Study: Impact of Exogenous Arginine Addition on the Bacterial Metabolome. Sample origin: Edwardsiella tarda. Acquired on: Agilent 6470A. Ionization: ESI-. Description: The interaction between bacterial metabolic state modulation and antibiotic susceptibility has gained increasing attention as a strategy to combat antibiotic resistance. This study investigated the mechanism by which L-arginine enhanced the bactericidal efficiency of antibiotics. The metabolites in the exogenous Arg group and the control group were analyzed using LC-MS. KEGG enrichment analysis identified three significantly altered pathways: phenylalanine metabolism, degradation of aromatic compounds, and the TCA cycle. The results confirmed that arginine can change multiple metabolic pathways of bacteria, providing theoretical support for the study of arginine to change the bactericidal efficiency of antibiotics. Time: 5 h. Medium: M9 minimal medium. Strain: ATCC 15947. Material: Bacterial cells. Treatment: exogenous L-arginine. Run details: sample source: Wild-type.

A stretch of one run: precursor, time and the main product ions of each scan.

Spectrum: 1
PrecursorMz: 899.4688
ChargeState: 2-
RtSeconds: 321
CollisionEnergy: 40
mz_array: [127.050, 128.034, 145.060, 186.124, 218.778, 314.257, 340.174, 372.190, 381.140, 484.296, 639.324, 657.332, 855.441, 876.918, 877.452, 877.956, 881.444, 882.389, 885.507, 890.457, 890.955, 899.466]
intensity_array: [4.9, 4.4, 1.7, 1.3, 7.4, 2.0, 2.1, 1.6, 1.9, 1.4, 1.9, 2.5, 1.7, 1.4, 4.9, 1.8, 4.6, 1.5, 1.6, 4.2, 3.0, 100.0]

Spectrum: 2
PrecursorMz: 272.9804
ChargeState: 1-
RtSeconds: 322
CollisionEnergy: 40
mz_array: [70.993, 75.950, 92.994, 94.993, 104.994, 106.883, 128.995, 136.985, 142.992, 169.009, 170.986, 180.989, 185.004, 186.982, 189.017, 190.994, 193.075, 205.031, 208.983, 228.991, 232.984, 272.977]
intensity_array: [5.0, 3.8, 100.0, 4.3, 6.3, 3.8, 5.7, 7.2, 23.8, 9.7, 24.4, 10.5, 4.7, 6.1, 10.9, 13.7, 26.2, 5.7, 33.3, 5.6, 6.6, 5.2]

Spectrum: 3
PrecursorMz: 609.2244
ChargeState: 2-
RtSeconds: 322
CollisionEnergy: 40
mz_array: [95.024, 96.008, 113.034, 127.049, 130.060, 137.022, 162.054, 167.044, 169.072, 184.072, 187.083, 293.124, 422.180, 430.160, 447.187, 452.191, 462.157, 578.200, 591.243, 600.218, 600.719, 609.225]
intensity_array: [20.5, 12.7, 18.0, 8.5, 10.2, 9.5, 9.1, 7.8, 16.6, 14.1, 12.2, 15.7, 9.6, 10.2, 12.9, 10.9, 9.5, 9.2, 31.0, 69.5, 30.8, 100.0]

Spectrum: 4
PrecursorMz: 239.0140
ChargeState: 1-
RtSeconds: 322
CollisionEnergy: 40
mz_array: [59.013, 61.987, 79.956, 93.014, 94.993, 102.956, 111.005, 114.999, 125.023, 135.005, 151.039, 155.012, 170.987, 171.011, 175.018, 181.897, 183.912, 195.027, 198.983, 199.002, 219.010, 239.017]
intensity_array: [4.9, 5.1, 6.6, 6.0, 5.1, 11.8, 7.9, 10.6, 12.6, 23.4, 5.7, 15.0, 5.7, 100.0, 13.4, 17.5, 21.4, 10.8, 11.7, 5.3, 5.0, 32.8]

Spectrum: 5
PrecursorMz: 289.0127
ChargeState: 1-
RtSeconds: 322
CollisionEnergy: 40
mz_array: [70.992, 94.993, 96.959, 111.005, 116.995, 128.996, 134.036, 137.002, 144.990, 154.992, 161.023, 164.996, 174.956, 177.054, 185.004, 198.992, 205.010, 221.046, 225.017, 228.993, 269.005, 289.015]
intensity_array: [32.2, 26.6, 31.6, 41.5, 56.1, 70.0, 39.3, 60.1, 51.5, 31.9, 28.0, 100.0, 28.1, 33.0, 66.4, 25.5, 61.7, 49.6, 43.2, 29.9, 38.4, 97.4]

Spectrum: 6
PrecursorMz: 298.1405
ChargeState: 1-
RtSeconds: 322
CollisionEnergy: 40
mz_array: [78.958, 93.033, 111.005, 114.054, 116.070, 128.995, 130.086, 137.023, 151.016, 154.994, 166.992, 175.000, 176.996, 179.935, 181.060, 183.113, 195.006, 197.003, 219.115, 219.141, 254.152, 298.141]
intensity_array: [10.0, 14.2, 14.1, 10.9, 43.1, 10.5, 12.4, 23.4, 18.8, 13.3, 9.9, 15.0, 10.7, 12.5, 17.3, 10.7, 18.5, 11.0, 33.4, 22.1, 13.8, 100.0]

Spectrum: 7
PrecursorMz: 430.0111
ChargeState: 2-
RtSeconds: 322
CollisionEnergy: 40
mz_array: [78.958, 134.046, 214.861, 217.650, 230.856, 284.904, 564.002, 781.061]
intensity_array: [100.0, 2.5, 2.4, 12.5, 3.3, 2.8, 2.4, 4.9]

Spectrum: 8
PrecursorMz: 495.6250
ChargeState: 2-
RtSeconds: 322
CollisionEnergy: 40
mz_array: [78.958, 96.968, 107.035, 133.038, 134.046, 152.995, 202.109, 211.000, 218.486, 267.233, 495.624, 663.213, 857.209]
intensity_array: [26.2, 12.4, 4.4, 3.1, 100.0, 2.5, 14.0, 6.0, 12.6, 13.3, 16.5, 2.2, 4.6]

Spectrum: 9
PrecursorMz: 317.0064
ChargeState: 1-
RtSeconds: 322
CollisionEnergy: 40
mz_array: [112.984, 115.853, 128.995, 149.001, 164.996, 166.993, 169.008, 172.986, 189.014, 192.992, 212.998, 214.994, 253.010, 255.114, 273.170, 284.975, 296.998, 301.016, 317.008]
intensity_array: [100.0, 8.6, 17.2, 19.2, 17.2, 11.9, 39.3, 17.0, 16.3, 19.1, 27.9, 20.4, 12.3, 16.5, 9.9, 18.3, 10.2, 9.9, 35.9]

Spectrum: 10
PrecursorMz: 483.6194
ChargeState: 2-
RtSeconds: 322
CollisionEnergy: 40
mz_array: [78.958, 96.968, 110.035, 111.019, 119.312, 127.050, 130.086, 134.046, 146.194, 156.112, 171.704, 211.000, 255.234, 266.151, 273.088, 276.133, 316.041, 370.139, 389.187, 483.619, 638.079, 857.220]
intensity_array: [58.1, 15.8, 63.8, 14.6, 5.4, 7.1, 6.5, 100.0, 7.2, 6.0, 5.5, 15.6, 6.3, 7.7, 5.5, 5.8, 6.5, 8.7, 6.6, 52.2, 7.0, 9.0]

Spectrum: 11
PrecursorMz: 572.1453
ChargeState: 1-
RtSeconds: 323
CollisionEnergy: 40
mz_array: [78.958, 79.956, 88.039, 96.008, 124.006, 127.050, 130.086, 136.006, 137.023, 151.039, 153.077, 157.134, 161.024, 179.034, 191.035, 203.035, 285.077, 309.077, 447.026, 447.130, 448.131, 554.258]
intensity_array: [9.2, 18.1, 3.2, 4.2, 100.0, 2.6, 2.9, 2.7, 60.6, 3.2, 3.8, 2.5, 13.2, 45.8, 2.6, 6.6, 39.7, 5.0, 2.4, 93.2, 3.1, 2.8]

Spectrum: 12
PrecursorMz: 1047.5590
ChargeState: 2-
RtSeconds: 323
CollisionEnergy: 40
mz_array: [155.082, 167.082, 208.109, 208.144, 217.548, 217.574, 226.119, 251.150, 336.205, 354.215, 437.253, 454.278, 469.280, 551.291, 994.520, 995.023, 995.534, 1038.550, 1039.052, 1039.552, 1040.041, 1047.555]
intensity_array: [3.0, 3.2, 7.6, 4.7, 2.9, 7.7, 12.5, 4.5, 3.2, 5.2, 5.3, 8.8, 3.4, 4.6, 14.9, 11.2, 3.4, 48.5, 48.2, 17.2, 3.5, 100.0]
